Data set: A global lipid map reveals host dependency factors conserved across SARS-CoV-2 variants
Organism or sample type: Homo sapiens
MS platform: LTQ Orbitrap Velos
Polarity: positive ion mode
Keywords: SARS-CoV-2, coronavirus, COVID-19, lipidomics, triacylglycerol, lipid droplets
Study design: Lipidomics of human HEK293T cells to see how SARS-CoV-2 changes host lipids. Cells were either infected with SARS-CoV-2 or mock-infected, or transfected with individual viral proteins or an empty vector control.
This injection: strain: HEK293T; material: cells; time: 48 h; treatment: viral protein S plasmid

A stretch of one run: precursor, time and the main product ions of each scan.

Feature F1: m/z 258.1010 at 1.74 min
176.8231/0.031 207.8307/0.021 258.0976/1.000

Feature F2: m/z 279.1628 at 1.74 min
95.0858/0.269 115.1312/0.312 137.9465/0.337 149.0237/0.448 151.0816/0.347 172.1770/0.322 208.2359/0.320 208.7607/0.383 220.9728/1.000

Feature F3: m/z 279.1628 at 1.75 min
109.0154/0.028 121.0822/0.177 123.0648/0.215 129.1708/0.102 139.1784/0.094 149.1100/0.270 159.0658/0.074 191.1308/0.089 192.0674/0.028 205.1765/1.000 219.0197/0.247 221.2297/0.086 222.2206/0.033 238.1744/0.082 262.3039/0.400

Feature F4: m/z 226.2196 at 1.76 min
107.9716/0.067 136.0495/0.140 154.1339/0.298 155.0239/0.201 167.1884/0.177 184.1552/0.140 193.2450/0.469 198.2448/0.120 208.1942/1.000 209.2520/0.476

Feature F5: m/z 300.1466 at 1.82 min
90.1213/0.043 110.0238/0.299 145.0323/0.063 150.1199/0.191 194.1738/0.094 218.2242/0.070 240.1733/0.087 242.2394/0.093 264.1939/0.046 265.2803/0.023 268.2152/0.395 281.2957/0.167 282.3386/1.000 283.2887/0.875 284.1316/0.091

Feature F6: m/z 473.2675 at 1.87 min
151.0146/0.035 181.1464/0.098 263.1361/0.044 265.1893/0.076 287.0318/0.039 326.9676/0.299 339.2582/0.039 357.2976/0.260 375.2928/0.124 377.8871/0.025 388.3817/0.224 388.9945/0.120 391.6935/0.047 413.1999/0.071 415.1906/1.000 437.3405/0.298 441.4907/0.093 454.4684/0.023 456.3488/0.363

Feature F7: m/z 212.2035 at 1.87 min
72.0776/1.000 86.0088/0.466 136.1818/0.285 140.0948/0.291 141.1770/0.352 154.1980/0.122 178.1282/0.193 180.2168/0.339 195.1812/0.510

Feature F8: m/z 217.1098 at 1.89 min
58.9678/0.024 155.1328/0.962 157.1687/0.034 158.0080/0.379 173.1731/1.000 175.0697/0.061 199.1693/0.988

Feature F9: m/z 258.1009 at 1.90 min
184.8757/0.023 224.1113/0.019 258.0976/1.000

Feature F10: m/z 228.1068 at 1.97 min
145.0818/0.032 161.8159/0.031 195.8006/0.030 228.1065/1.000

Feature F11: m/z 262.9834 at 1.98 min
69.9442/0.084 104.9520/1.000 123.0607/0.787 181.0815/0.731 189.1031/0.473 203.2372/0.115 219.1709/0.249 235.2506/0.449

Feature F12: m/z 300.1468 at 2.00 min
127.0982/0.043 138.0346/0.034 225.2772/0.040 240.2943/0.319 241.1894/0.120 253.8991/0.118 258.1835/0.111 264.1150/0.127 268.7882/0.375 282.3335/0.067 283.2741/1.000
